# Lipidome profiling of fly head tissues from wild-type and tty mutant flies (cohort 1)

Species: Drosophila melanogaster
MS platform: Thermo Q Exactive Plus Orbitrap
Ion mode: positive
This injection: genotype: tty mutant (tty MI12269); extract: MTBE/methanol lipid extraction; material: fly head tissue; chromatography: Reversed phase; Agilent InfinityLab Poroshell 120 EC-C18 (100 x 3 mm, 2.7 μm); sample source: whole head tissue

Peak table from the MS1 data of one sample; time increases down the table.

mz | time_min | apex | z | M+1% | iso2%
489.304 | 6.66 | 3.0e5 | 1 | 13 | -
445.233 | 6.66 | 2.3e5 | - | - | -
446.253 | 6.66 | 1.7e5 | - | - | -
414.179 | 6.66 | 6.8e4 | - | - | -
453.169 | 6.66 | 5.9e4 | - | - | -
389.186 | 6.67 | 4.5e5 | - | - | -
410.165 | 6.67 | 4.0e5 | - | - | -
369.169 | 6.67 | 2.9e5 | 1 | 29 | -
430.203 | 6.67 | 2.8e5 | 1 | 25 | -
458.234 | 6.67 | 1.5e5 | - | - | -
426.139 | 6.67 | 1.4e5 | - | - | -
476.292 | 6.67 | 1.2e5 | - | - | -
419.225 | 6.67 | 1.0e5 | - | - | -
461.272 | 6.67 | 1.5e5 | - | - | -
389.264 | 6.71 | 1.3e5 | - | - | -
324.141 | 6.71 | 8.4e4 | - | - | -
343.061 | 6.72 | 6.1e4 | 1 | 16 | 69
302.160 | 6.74 | 6.5e5 | 1 | 17 | 2
531.222 | 6.74 | 7.9e4 | - | - | -
347.217 | 6.74 | 7.8e4 | - | - | -
446.238 | 6.74 | 8.9e4 | - | - | -
403.280 | 6.74 | 6.1e4 | - | - | -
360.087 | 6.75 | 6.4e4 | 1 | 23 | -
537.879 | 6.79 | 1.7e5 | 1 | 18 | -
597.936 | 6.79 | 6.8e4 | - | - | -
466.175 | 6.80 | 1.6e5 | 1 | 21 | -
449.149 | 6.80 | 7.6e4 | 1 | 25 | -
399.144 | 6.83 | 6.2e4 | - | - | -
373.165 | 7.00 | 8.0e4 | 1 | 23 | -
359.206 | 7.00 | 6.2e4 | - | - | -
432.202 | 7.00 | 6.1e4 | 1 | 24 | -
355.154 | 7.03 | 7.8e4 | - | - | -
395.147 | 7.05 | 6.4e4 | - | - | -
356.280 | 7.05 | 6.3e4 | - | - | -
403.175 | 7.08 | 4.6e5 | 1 | 24 | 3
420.202 | 7.10 | 4.5e5 | 1 | 25 | 3
347.170 | 7.16 | 1.2e5 | - | - | -
369.152 | 7.16 | 7.8e4 | 1 | 19 | -
583.255 | 7.16 | 7.4e4 | 1 | 34 | -
346.222 | 7.19 | 7.3e4 | - | - | -
327.008 | 7.20 | 3.4e5 | - | - | -
329.005 | 7.20 | 3.2e5 | 1 | 10 | 34
401.160 | 7.25 | 7.3e4 | 1 | 27 | -
332.297 | 7.25 | 3.9e5 | - | - | -
423.141 | 7.27 | 9.1e4 | - | - | -
331.300 | 7.34 | 1.0e5 | - | - | -
376.304 | 7.35 | 7.6e4 | - | - | -
332.149 | 7.38 | 5.5e5 | 1 | 21 | -
625.211 | 7.38 | 2.6e5 | - | - | -
629.163 | 7.38 | 1.8e5 | - | - | -
338.108 | 7.38 | 1.1e5 | - | - | -
333.300 | 7.38 | 7.0e4 | - | - | -
337.105 | 7.42 | 5.2e5 | - | - | -
441.154 | 7.42 | 3.9e5 | 1 | 24 | 4
479.110 | 7.42 | 1.6e5 | 1 | 31 | 8
316.126 | 7.42 | 1.6e5 | - | - | -
369.097 | 7.42 | 1.6e5 | - | - | -
486.212 | 7.42 | 1.3e5 | 1 | 30 | 6
402.228 | 7.42 | 1.2e5 | 1 | 28 | -
429.155 | 7.42 | 8.5e4 | - | - | -
415.211 | 7.42 | 7.8e4 | - | - | -
626.214 | 7.42 | 5.7e4 | - | - | -
630.166 | 7.43 | 6.5e4 | 1 | 25 | -
460.187 | 7.44 | 1.2e5 | - | - | -
304.300 | 7.45 | 4.7e5 | 1 | 24 | -
618.349 | 7.46 | 8.1e4 | 1 | 30 | -
324.274 | 7.49 | 8.1e4 | 1 | 19 | -
590.207 | 7.49 | 6.8e4 | 1 | 32 | -
696.265 | 7.50 | 2.3e5 | 1 | 43 | 10
307.248 | 7.50 | 1.7e5 | - | - | -
701.220 | 7.50 | 8.7e4 | - | - | -
307.152 | 7.50 | 6.5e4 | 1 | 17 | -
522.365 | 7.53 | 7.5e4 | - | - | -
479.359 | 7.54 | 5.8e5 | 1 | 32 | 4
438.271 | 7.54 | 1.3e5 | 1 | 25 | -
317.172 | 7.54 | 6.0e4 | - | - | -
409.281 | 7.56 | 3.5e5 | 1 | 23 | -
633.351 | 7.59 | 1.1e5 | - | - | -
464.196 | 7.59 | 6.1e4 | - | - | -
336.157 | 7.62 | 1.5e5 | 1 | 17 | 33
390.170 | 7.65 | 9.5e4 | 1 | 27 | -
372.159 | 7.65 | 6.8e4 | - | - | -
354.285 | 7.67 | 1.5e5 | 1 | 19 | -
425.149 | 7.70 | 2.0e5 | - | - | -
474.298 | 7.71 | 6.4e5 | 1 | 28 | 4
343.295 | 7.71 | 2.2e5 | - | - | -
418.235 | 7.71 | 1.3e5 | - | - | -
431.200 | 7.71 | 5.8e4 | 1 | 30 | -
432.251 | 7.72 | 6.7e5 | 1 | 24 | -
488.314 | 7.72 | 6.5e5 | 1 | 28 | -
331.130 | 7.72 | 8.2e4 | 1 | 23 | -
413.189 | 7.74 | 5.8e4 | 1 | 23 | -
382.316 | 7.76 | 1.8e5 | - | - | -
460.282 | 7.76 | 8.9e4 | - | - | -
484.254 | 7.76 | 7.8e4 | - | - | -
383.125 | 7.76 | 6.9e4 | 1 | 27 | -
323.198 | 7.76 | 6.3e4 | 1 | 31 | -
301.216 | 7.79 | 2.0e5 | - | - | -
343.133 | 7.80 | 3.8e5 | 1 | 25 | -
325.143 | 7.80 | 6.0e4 | - | - | -
